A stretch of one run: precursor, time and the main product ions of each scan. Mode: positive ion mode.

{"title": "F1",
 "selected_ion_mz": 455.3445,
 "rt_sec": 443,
 "mzs": [119.086, 133.085, 144.072, 177.114, 221.136, 274.167, 340.200, 348.719, 393.704, 447.329],
 "intensities": [44, 49, 54, 44, 89, 51, 78, 100, 46, 54]}

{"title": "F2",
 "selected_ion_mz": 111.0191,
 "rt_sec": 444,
 "mzs": [88.020, 88.046, 97.029, 109.020],
 "intensities": [79, 100, 58, 96]}

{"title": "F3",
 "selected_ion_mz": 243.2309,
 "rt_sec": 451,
 "mzs": [103.076, 107.080, 121.061, 123.117, 184.894, 243.229],
 "intensities": [28, 22, 33, 32, 37, 100]}

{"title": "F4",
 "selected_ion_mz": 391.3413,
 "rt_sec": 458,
 "mzs": [89.895, 91.075, 133.085, 135.113, 177.114, 177.161, 195.119, 207.011, 347.319, 349.683],
 "intensities": [46, 55, 98, 46, 49, 57, 100, 59, 46, 43]}

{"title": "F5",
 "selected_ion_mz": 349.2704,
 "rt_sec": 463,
 "mzs": [148.882, 161.098, 185.126, 213.078, 231.222, 305.266, 333.293, 335.288, 347.253, 349.270],
 "intensities": [31, 27, 27, 22, 25, 20, 23, 20, 60, 100]}

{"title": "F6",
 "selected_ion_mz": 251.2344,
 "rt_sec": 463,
 "mzs": [107.082, 109.101, 121.099, 135.115, 151.149, 164.992, 233.224, 236.161, 247.875, 251.237],
 "intensities": [38, 34, 42, 40, 34, 50, 49, 44, 35, 100]}

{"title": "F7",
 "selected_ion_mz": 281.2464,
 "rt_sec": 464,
 "mzs": [97.101, 111.116, 137.103, 153.132, 165.130, 194.163, 199.169, 221.225, 245.224, 263.236],
 "intensities": [65, 82, 67, 94, 65, 76, 62, 68, 100, 96]}

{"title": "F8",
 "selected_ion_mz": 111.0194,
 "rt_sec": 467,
 "mzs": [98.512, 99.514, 100.509, 108.517, 109.515],
 "intensities": [52, 18, 43, 100, 58]}

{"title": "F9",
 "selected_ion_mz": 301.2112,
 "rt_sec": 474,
 "mzs": [112.108, 119.083, 143.083, 161.093, 165.115, 217.128, 219.136, 283.187, 285.225, 301.210],
 "intensities": [16, 14, 17, 13, 15, 13, 19, 17, 16, 100]}

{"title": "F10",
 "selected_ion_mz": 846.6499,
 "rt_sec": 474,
 "mzs": [115.112, 149.156, 173.153, 233.171, 301.213, 353.228, 829.616, 843.520, 844.588, 846.654],
 "intensities": [17, 13, 24, 15, 11, 11, 24, 13, 13, 100]}

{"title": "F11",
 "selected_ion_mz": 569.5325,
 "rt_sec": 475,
 "mzs": [81.070, 89.056, 177.132, 237.262, 313.205, 429.330, 506.169, 536.500, 562.345, 569.527],
 "intensities": [23, 22, 22, 27, 27, 23, 24, 21, 23, 100]}

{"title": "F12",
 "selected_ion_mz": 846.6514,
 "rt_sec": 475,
 "mzs": [115.112, 117.091, 132.080, 133.090, 140.070, 173.155, 237.149, 433.268, 645.473, 846.650],
 "intensities": [14, 23, 19, 17, 15, 30, 16, 13, 14, 100]}

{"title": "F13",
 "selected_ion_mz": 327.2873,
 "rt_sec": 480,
 "mzs": [97.098, 137.131, 151.144, 183.135, 230.951, 231.213, 263.226, 266.250, 279.229, 285.272],
 "intensities": [74, 70, 72, 67, 100, 70, 75, 88, 75, 75]}

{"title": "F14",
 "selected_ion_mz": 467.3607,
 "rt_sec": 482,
 "mzs": [121.118, 155.107, 184.884, 253.189, 272.265, 407.327, 408.334, 449.383, 465.367, 467.358],
 "intensities": [14, 13, 19, 13, 13, 99, 58, 18, 15, 100]}

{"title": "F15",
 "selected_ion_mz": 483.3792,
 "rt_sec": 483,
 "mzs": [221.003, 221.139, 229.250, 243.177, 256.108, 284.275, 363.165, 464.845, 481.364, 483.380],
 "intensities": [9, 9, 8, 8, 8, 9, 8, 8, 65, 100]}

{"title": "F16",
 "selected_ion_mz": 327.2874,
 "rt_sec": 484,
 "mzs": [95.089, 109.099, 111.114, 141.086, 227.201, 239.232, 253.249, 261.897, 287.158, 310.309],
 "intensities": [73, 61, 100, 64, 70, 82, 78, 91, 63, 78]}

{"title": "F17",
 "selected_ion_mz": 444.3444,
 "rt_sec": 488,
 "mzs": [85.100, 107.966, 139.039, 171.097, 210.105, 270.219, 305.137, 423.316, 442.255, 444.348],
 "intensities": [36, 39, 41, 35, 36, 44, 38, 36, 43, 100]}

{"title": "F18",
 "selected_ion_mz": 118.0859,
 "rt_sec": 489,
 "mzs": [110.880, 118.086],
 "intensities": [28, 100]}

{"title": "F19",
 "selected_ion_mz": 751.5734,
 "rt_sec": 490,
 "mzs": [117.092, 127.099, 173.150, 174.137, 232.218, 242.843, 287.152, 313.201, 456.283, 737.720],
 "intensities": [72, 80, 100, 87, 74, 73, 77, 70, 72, 73]}

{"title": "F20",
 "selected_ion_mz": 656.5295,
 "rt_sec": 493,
 "mzs": [177.045, 244.165, 246.147, 267.211, 278.248, 295.208, 573.429, 621.463, 639.514, 656.523],
 "intensities": [49, 55, 51, 44, 44, 47, 87, 55, 45, 100]}

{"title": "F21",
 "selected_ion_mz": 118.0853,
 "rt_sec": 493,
 "mzs": [118.008, 118.087],
 "intensities": [21, 100]}

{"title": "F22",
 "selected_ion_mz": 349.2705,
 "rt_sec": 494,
 "mzs": [124.045, 197.227, 259.238, 274.257, 314.293, 320.295, 331.301, 332.303, 341.252, 347.179],
 "intensities": [93, 66, 53, 52, 55, 70, 100, 66, 60, 73]}

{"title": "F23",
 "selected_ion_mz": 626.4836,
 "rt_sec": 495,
 "mzs": [117.094, 177.109, 234.158, 273.152, 294.942, 335.187, 592.393, 622.201, 623.511, 626.479],
 "intensities": [18, 20, 21, 20, 18, 18, 21, 18, 20, 100]}

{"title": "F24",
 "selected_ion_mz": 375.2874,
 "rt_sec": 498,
 "mzs": [90.972, 123.119, 157.144, 187.114, 284.235, 327.828, 335.070, 353.837, 373.222, 375.288],
 "intensities": [21, 22, 21, 16, 19, 17, 17, 26, 16, 100]}

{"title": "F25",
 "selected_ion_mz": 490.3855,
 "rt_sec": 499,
 "mzs": [99.081, 101.991, 115.111, 121.103, 134.135, 191.160, 197.110, 307.243, 365.288, 487.294],
 "intensities": [61, 35, 100, 34, 42, 34, 53, 47, 35, 54]}

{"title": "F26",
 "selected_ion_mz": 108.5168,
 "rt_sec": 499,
 "mzs": [107.966, 108.514],
 "intensities": [41, 100]}

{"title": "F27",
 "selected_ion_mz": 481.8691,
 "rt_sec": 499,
 "mzs": [81.029, 91.050, 101.093, 102.067, 115.110, 173.155, 185.134, 231.200, 263.868, 479.312],
 "intensities": [64, 37, 41, 51, 100, 96, 43, 43, 36, 36]}

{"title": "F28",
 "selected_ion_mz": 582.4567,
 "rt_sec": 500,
 "mzs": [123.042, 177.114, 209.130, 221.131, 257.813, 278.845, 374.194, 427.309, 565.465, 582.453],
 "intensities": [38, 28, 36, 30, 30, 29, 30, 38, 29, 100]}

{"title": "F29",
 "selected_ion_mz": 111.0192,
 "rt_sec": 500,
 "mzs": [96.679, 97.010, 97.219, 99.515, 100.017, 108.012, 108.517, 109.515],
 "intensities": [52, 41, 14, 100, 46, 44, 64, 45]}

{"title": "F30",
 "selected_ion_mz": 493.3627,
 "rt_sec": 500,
 "mzs": [81.030, 115.110, 117.090, 173.154, 185.133, 189.152, 191.163, 214.151, 231.193, 449.379],
 "intensities": [46, 100, 77, 74, 48, 36, 48, 44, 57, 32]}

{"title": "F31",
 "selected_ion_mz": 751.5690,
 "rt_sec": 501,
 "mzs": [76.087, 115.113, 133.084, 173.149, 289.268, 394.813, 612.411, 649.383, 750.012, 751.570],
 "intensities": [58, 68, 53, 100, 50, 54, 53, 50, 60, 78]}

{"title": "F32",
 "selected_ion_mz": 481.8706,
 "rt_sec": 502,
 "mzs": [114.099, 115.112, 115.136, 117.090, 173.154, 231.206, 239.161, 244.183, 289.224, 291.218],
 "intensities": [46, 43, 51, 100, 76, 50, 44, 52, 46, 45]}

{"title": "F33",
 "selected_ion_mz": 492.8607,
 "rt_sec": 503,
 "mzs": [77.068, 115.112, 185.134, 190.907, 214.159, 231.200, 239.149, 255.234, 302.217, 449.385],
 "intensities": [56, 92, 64, 62, 78, 76, 66, 89, 59, 100]}

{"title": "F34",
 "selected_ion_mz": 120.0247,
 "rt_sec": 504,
 "mzs": [109.018, 109.515, 115.965],
 "intensities": [38, 100, 35]}

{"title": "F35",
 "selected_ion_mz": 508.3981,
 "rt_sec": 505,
 "mzs": [81.072, 97.063, 99.041, 123.080, 137.128, 139.117, 151.100, 153.117, 279.124, 309.140],
 "intensities": [89, 100, 50, 51, 50, 48, 53, 56, 58, 53]}

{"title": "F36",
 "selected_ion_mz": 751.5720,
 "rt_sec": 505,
 "mzs": [115.108, 117.090, 173.150, 184.885, 243.159, 269.719, 298.737, 327.766, 523.388, 751.569],
 "intensities": [88, 50, 100, 64, 51, 63, 45, 49, 46, 73]}

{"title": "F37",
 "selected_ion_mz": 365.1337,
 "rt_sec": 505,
 "mzs": [90.974, 109.107, 242.846, 293.251, 298.860, 299.273, 320.871, 346.005, 363.289, 365.133],
 "intensities": [33, 48, 39, 33, 33, 32, 55, 43, 33, 100]}

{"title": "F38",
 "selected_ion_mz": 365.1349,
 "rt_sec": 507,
 "mzs": [107.088, 149.027, 151.102, 226.950, 252.881, 294.962, 320.953, 347.282, 350.304, 365.137],
 "intensities": [29, 45, 30, 23, 32, 31, 33, 33, 25, 100]}

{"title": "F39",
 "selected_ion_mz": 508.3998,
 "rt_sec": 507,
 "mzs": [95.046, 107.962, 137.135, 173.160, 175.109, 199.169, 201.110, 201.155, 209.153, 305.113],
 "intensities": [71, 80, 87, 85, 100, 68, 92, 85, 91, 77]}

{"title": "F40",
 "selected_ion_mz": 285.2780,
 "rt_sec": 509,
 "mzs": [89.058, 97.069, 117.109, 121.098, 137.131, 140.120, 173.152, 177.164, 201.183, 285.282],
 "intensities": [13, 13, 14, 12, 11, 15, 11, 13, 15, 100]}

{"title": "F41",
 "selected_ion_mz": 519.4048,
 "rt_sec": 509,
 "mzs": [75.107, 115.074, 115.110, 117.089, 173.156, 201.107, 231.199, 282.248, 453.323, 511.397],
 "intensities": [58, 64, 81, 100, 60, 62, 62, 61, 57, 70]}

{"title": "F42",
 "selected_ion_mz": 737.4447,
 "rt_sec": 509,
 "mzs": [115.078, 127.140, 173.080, 237.219, 274.171, 284.229, 409.367, 435.315, 471.297, 737.445],
 "intensities": [19, 17, 16, 17, 19, 19, 16, 17, 21, 100]}

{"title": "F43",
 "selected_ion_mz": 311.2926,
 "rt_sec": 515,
 "mzs": [124.144, 134.961, 143.105, 163.146, 188.113, 209.121, 226.953, 242.849, 251.241, 270.176],
 "intensities": [55, 55, 46, 100, 44, 51, 56, 43, 47, 51]}

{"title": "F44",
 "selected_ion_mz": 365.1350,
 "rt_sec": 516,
 "mzs": [135.115, 140.070, 149.018, 149.134, 215.027, 239.115, 269.246, 353.201, 363.281, 365.134],
 "intensities": [26, 26, 28, 29, 30, 25, 28, 22, 25, 100]}

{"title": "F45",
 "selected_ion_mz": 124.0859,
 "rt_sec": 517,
 "mzs": [93.954, 124.086],
 "intensities": [18, 100]}

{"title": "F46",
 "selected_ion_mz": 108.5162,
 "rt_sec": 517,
 "mzs": [107.966, 108.514],
 "intensities": [100, 76]}

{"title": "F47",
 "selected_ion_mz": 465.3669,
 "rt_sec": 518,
 "mzs": [109.099, 149.067, 184.886, 226.968, 268.239, 281.250, 283.154, 284.810, 451.383, 465.363],
 "intensities": [45, 50, 100, 49, 45, 52, 46, 42, 43, 80]}

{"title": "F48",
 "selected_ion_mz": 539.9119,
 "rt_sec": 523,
 "mzs": [115.111, 117.090, 173.152, 175.131, 177.111, 203.173, 231.193, 241.204, 298.738, 407.286],
 "intensities": [97, 68, 100, 54, 36, 51, 38, 38, 58, 36]}

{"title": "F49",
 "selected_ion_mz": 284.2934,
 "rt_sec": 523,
 "mzs": [128.000, 135.111, 139.117, 153.127, 187.030, 216.919, 225.073, 238.218, 279.902, 284.291],
 "intensities": [26, 23, 31, 29, 23, 24, 31, 23, 26, 100]}

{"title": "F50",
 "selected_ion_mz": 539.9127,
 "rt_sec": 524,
 "mzs": [99.083, 115.111, 117.090, 149.103, 173.154, 214.155, 231.193, 233.180, 290.728, 307.250],
 "intensities": [27, 66, 88, 29, 100, 43, 54, 43, 35, 27]}

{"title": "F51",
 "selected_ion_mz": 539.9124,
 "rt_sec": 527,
 "mzs": [76.075, 115.109, 117.090, 159.136, 173.151, 175.130, 214.155, 233.173, 269.726, 537.435],
 "intensities": [48, 56, 100, 51, 95, 87, 51, 61, 47, 53]}

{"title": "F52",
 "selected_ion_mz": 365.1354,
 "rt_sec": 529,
 "mzs": [90.976, 143.110, 158.960, 162.905, 179.098, 185.892, 226.952, 313.068, 353.235, 365.139],
 "intensities": [28, 26, 33, 28, 45, 28, 30, 35, 27, 100]}

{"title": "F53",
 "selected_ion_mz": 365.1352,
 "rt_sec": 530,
 "mzs": [89.056, 135.004, 140.070, 184.891, 216.926, 226.028, 252.877, 271.888, 304.225, 365.137],
 "intensities": [29, 36, 39, 31, 44, 36, 27, 40, 34, 100]}

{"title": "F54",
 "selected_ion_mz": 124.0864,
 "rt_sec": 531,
 "mzs": [123.084, 123.961, 124.037, 124.087, 124.143],
 "intensities": [16, 33, 23, 100, 7]}

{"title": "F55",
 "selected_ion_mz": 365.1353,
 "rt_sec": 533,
 "mzs": [90.976, 111.085, 150.185, 184.885, 194.198, 226.949, 243.987, 303.248, 307.120, 365.131],
 "intensities": [52, 26, 25, 52, 27, 34, 26, 26, 26, 100]}

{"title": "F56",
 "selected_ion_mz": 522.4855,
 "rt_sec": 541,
 "mzs": [95.087, 117.090, 177.113, 199.152, 216.922, 268.186, 284.261, 355.870, 381.332, 522.487],
 "intensities": [58, 45, 54, 45, 66, 53, 44, 43, 52, 100]}

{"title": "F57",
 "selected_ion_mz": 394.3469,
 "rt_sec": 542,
 "mzs": [80.948, 158.960, 172.113, 175.053, 184.885, 226.950, 340.348, 347.304, 376.308, 394.342],
 "intensities": [14, 24, 24, 18, 29, 35, 23, 20, 20, 100]}

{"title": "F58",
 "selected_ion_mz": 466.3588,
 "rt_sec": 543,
 "mzs": [87.043, 149.058, 150.062, 183.211, 186.891, 210.146, 252.829, 269.250, 283.263, 421.347],
 "intensities": [59, 100, 74, 57, 50, 64, 50, 69, 70, 70]}

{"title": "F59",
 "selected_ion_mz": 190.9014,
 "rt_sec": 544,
 "mzs": [164.395, 190.899],
 "intensities": [39, 100]}

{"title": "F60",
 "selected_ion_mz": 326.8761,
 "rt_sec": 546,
 "mzs": [103.072, 149.134, 158.960, 190.899, 202.877, 238.872, 257.238, 261.898, 262.900, 285.275],
 "intensities": [32, 36, 100, 36, 34, 44, 42, 36, 33, 34]}

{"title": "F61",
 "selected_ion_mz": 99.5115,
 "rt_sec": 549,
 "mzs": [88.005, 97.008, 99.514],
 "intensities": [66, 12, 100]}

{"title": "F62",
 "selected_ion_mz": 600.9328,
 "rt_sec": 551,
 "mzs": [101.095, 115.111, 117.091, 159.141, 173.152, 175.134, 186.131, 214.154, 233.175, 298.747],
 "intensities": [48, 80, 86, 57, 92, 51, 33, 100, 32, 31]}

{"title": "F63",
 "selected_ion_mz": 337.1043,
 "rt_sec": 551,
 "mzs": [85.101, 149.122, 158.968, 165.028, 190.908, 200.955, 237.106, 267.088, 279.151, 337.107],
 "intensities": [57, 43, 53, 40, 41, 52, 52, 40, 42, 100]}

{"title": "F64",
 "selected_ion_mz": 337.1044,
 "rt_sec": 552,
 "mzs": [95.085, 135.000, 154.012, 190.899, 218.192, 263.242, 270.981, 285.178, 311.792, 337.105],
 "intensities": [28, 25, 23, 21, 26, 24, 20, 22, 22, 100]}

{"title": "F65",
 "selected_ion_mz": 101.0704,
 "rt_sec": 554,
 "mzs": [101.069, 101.107],
 "intensities": [100, 22]}

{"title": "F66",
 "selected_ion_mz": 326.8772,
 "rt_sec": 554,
 "mzs": [90.976, 111.110, 158.962, 158.983, 210.183, 222.863, 281.904, 295.184, 308.844, 310.891],
 "intensities": [100, 27, 37, 26, 29, 31, 28, 30, 30, 38]}

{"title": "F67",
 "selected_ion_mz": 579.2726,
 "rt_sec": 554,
 "mzs": [121.101, 142.935, 149.132, 164.921, 166.918, 173.153, 209.196, 231.195, 287.229, 579.272],
 "intensities": [20, 34, 22, 100, 40, 20, 22, 26, 21, 27]}

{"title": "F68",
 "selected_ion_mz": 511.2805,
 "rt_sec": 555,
 "mzs": [99.085, 109.103, 110.004, 142.939, 160.949, 215.181, 221.156, 496.407, 506.356, 511.284],
 "intensities": [12, 9, 8, 100, 25, 9, 8, 8, 12, 21]}

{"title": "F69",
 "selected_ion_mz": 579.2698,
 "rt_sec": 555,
 "mzs": [115.035, 142.938, 164.919, 164.959, 198.188, 210.924, 293.210, 442.871, 576.414, 576.507],
 "intensities": [12, 15, 100, 9, 9, 26, 9, 10, 12, 9]}

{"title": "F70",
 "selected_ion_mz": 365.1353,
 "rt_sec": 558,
 "mzs": [140.063, 149.023, 158.967, 164.918, 209.113, 209.156, 226.956, 229.190, 343.883, 365.135],
 "intensities": [24, 30, 45, 30, 24, 42, 30, 27, 25, 100]}

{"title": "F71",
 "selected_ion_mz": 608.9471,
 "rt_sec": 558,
 "mzs": [115.110, 116.117, 147.116, 162.134, 173.153, 223.062, 233.177, 245.135, 254.964, 608.947],
 "intensities": [100, 60, 76, 67, 88, 61, 98, 64, 61, 93]}

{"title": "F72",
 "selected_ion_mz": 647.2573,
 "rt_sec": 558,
 "mzs": [111.083, 142.935, 164.920, 185.134, 232.906, 264.846, 278.920, 385.797, 577.497, 647.255],
 "intensities": [26, 37, 84, 31, 100, 40, 32, 32, 32, 47]}

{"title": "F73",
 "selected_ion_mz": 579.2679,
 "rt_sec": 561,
 "mzs": [117.089, 164.919, 184.904, 210.928, 308.292, 360.769, 571.456, 577.404, 577.414, 579.274],
 "intensities": [16, 100, 16, 29, 18, 24, 24, 18, 32, 28]}

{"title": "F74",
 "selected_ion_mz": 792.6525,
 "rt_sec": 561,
 "mzs": [139.049, 158.958, 185.153, 281.246, 282.249, 309.276, 627.224, 790.499, 790.660, 792.647],
 "intensities": [21, 21, 19, 100, 25, 25, 20, 20, 22, 97]}

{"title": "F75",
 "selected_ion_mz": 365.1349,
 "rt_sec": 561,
 "mzs": [89.056, 158.961, 175.135, 184.891, 185.889, 226.952, 228.119, 244.845, 348.290, 365.140],
 "intensities": [45, 100, 70, 95, 55, 50, 55, 54, 47, 65]}

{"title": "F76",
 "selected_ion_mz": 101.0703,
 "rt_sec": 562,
 "mzs": [96.498, 101.069],
 "intensities": [4, 100]}

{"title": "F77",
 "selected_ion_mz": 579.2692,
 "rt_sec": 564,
 "mzs": [117.094, 142.936, 158.965, 164.920, 164.948, 210.922, 263.229, 295.906, 420.157, 530.970],
 "intensities": [15, 21, 18, 100, 12, 16, 10, 10, 10, 10]}

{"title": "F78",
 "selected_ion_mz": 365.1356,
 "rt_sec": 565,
 "mzs": [90.978, 92.982, 184.885, 195.911, 217.955, 228.955, 295.731, 347.319, 363.224, 365.136],
 "intensities": [30, 22, 24, 26, 23, 27, 25, 25, 25, 100]}

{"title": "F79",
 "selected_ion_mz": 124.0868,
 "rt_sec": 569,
 "mzs": [106.064, 124.087],
 "intensities": [13, 100]}

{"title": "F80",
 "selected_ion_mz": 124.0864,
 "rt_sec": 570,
 "mzs": [123.091, 123.868, 123.964, 124.036, 124.087],
 "intensities": [24, 16, 7, 41, 100]}

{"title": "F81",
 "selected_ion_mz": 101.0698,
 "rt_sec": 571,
 "mzs": [83.083],
 "intensities": [100]}

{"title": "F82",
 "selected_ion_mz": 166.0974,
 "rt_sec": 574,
 "mzs": [123.080, 124.085, 134.066],
 "intensities": [56, 100, 69]}

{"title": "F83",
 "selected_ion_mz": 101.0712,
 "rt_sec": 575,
 "mzs": [95.019, 101.070],
 "intensities": [44, 100]}

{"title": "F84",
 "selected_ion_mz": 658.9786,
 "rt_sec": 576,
 "mzs": [115.111, 173.152, 174.158, 216.917, 231.192, 243.176, 308.243, 405.323, 588.469, 656.510],
 "intensities": [75, 100, 48, 35, 31, 38, 25, 29, 28, 27]}

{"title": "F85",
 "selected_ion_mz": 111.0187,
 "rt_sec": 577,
 "mzs": [98.003, 109.012, 111.016],
 "intensities": [66, 100, 96]}

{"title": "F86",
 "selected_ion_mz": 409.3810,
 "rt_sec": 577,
 "mzs": [107.972, 121.094, 147.119, 175.147, 177.160, 187.147, 191.186, 218.207, 291.874, 298.256],
 "intensities": [71, 76, 69, 100, 67, 70, 65, 86, 71, 64]}

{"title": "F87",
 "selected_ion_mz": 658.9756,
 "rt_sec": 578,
 "mzs": [101.094, 115.111, 117.093, 173.152, 185.135, 289.234, 298.730, 349.263, 371.246, 656.505],
 "intensities": [64, 84, 54, 100, 46, 32, 31, 29, 35, 27]}

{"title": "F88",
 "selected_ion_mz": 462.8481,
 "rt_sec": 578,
 "mzs": [97.102, 119.987, 158.964, 183.213, 226.953, 227.133, 284.816, 295.089, 296.860, 443.189],
 "intensities": [38, 42, 57, 47, 100, 45, 42, 41, 69, 41]}

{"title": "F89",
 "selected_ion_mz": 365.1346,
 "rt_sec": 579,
 "mzs": [90.973, 155.003, 206.899, 226.953, 252.875, 253.873, 256.012, 270.892, 286.125, 365.138],
 "intensities": [62, 41, 42, 70, 38, 35, 36, 36, 39, 100]}

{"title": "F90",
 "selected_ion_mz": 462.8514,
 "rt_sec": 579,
 "mzs": [148.964, 158.024, 158.964, 186.899, 205.914, 226.951, 252.870, 387.118, 396.985, 441.283],
 "intensities": [36, 29, 54, 34, 32, 100, 32, 30, 38, 31]}

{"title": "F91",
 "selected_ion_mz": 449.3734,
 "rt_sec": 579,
 "mzs": [90.976, 130.993, 211.997, 216.923, 252.876, 270.869, 334.841, 405.363, 447.321, 449.373],
 "intensities": [40, 35, 36, 44, 40, 43, 50, 55, 39, 100]}

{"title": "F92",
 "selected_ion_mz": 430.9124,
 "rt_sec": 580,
 "mzs": [101.053, 143.070, 158.964, 169.082, 226.951, 232.003, 318.856, 362.921, 386.176, 429.404],
 "intensities": [28, 43, 60, 40, 100, 38, 41, 25, 29, 28]}

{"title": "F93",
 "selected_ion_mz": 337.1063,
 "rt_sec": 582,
 "mzs": [133.083, 140.066, 177.035, 205.871, 209.910, 290.839, 295.151, 298.353, 319.276, 337.103],
 "intensities": [35, 27, 26, 23, 25, 25, 23, 25, 26, 100]}

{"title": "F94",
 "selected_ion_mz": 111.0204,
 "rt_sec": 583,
 "mzs": [86.749, 88.004, 99.510, 100.507, 109.236, 109.511],
 "intensities": [5, 61, 100, 49, 30, 35]}

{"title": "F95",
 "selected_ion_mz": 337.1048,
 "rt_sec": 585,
 "mzs": [82.944, 149.023, 162.015, 267.081, 269.174, 292.244, 317.182, 319.278, 335.128, 337.103],
 "intensities": [66, 27, 45, 23, 27, 28, 17, 38, 45, 100]}

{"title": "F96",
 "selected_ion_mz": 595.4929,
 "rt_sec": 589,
 "mzs": [90.976, 107.962, 226.943, 284.819, 309.333, 346.790, 350.803, 478.767, 585.437, 595.489],
 "intensities": [31, 24, 23, 25, 25, 24, 31, 25, 23, 100]}

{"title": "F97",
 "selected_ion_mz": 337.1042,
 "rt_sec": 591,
 "mzs": [140.068, 267.101, 268.851, 270.978, 295.144, 296.361, 320.288, 322.262, 335.201, 337.103],
 "intensities": [51, 33, 42, 39, 59, 42, 35, 47, 48, 100]}

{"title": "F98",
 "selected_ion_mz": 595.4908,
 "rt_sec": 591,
 "mzs": [121.107, 128.948, 144.077, 155.109, 175.098, 177.106, 258.893, 260.925, 493.096, 595.488],
 "intensities": [19, 18, 21, 20, 28, 41, 19, 19, 21, 100]}

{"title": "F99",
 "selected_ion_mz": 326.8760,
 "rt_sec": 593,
 "mzs": [90.976, 158.963, 159.965, 184.167, 190.019, 200.001, 218.924, 230.899, 279.902, 288.143],
 "intensities": [80, 100, 26, 29, 36, 25, 26, 32, 35, 29]}

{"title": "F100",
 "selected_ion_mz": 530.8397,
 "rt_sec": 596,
 "mzs": [90.975, 158.962, 224.918, 226.950, 226.989, 244.842, 257.976, 271.259, 319.058, 458.319],
 "intensities": [39, 33, 35, 100, 38, 37, 57, 40, 38, 36]}

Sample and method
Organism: Homo sapiens
MS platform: maXis
Material: skin swab, Face
Treatment: personal products resumed
Time: week 8
Method: C18 positive ESI, maXis Q-TOF
Clinical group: healthy
Data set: BP-Microbiome Skin samples 12 volunteers
MassIVE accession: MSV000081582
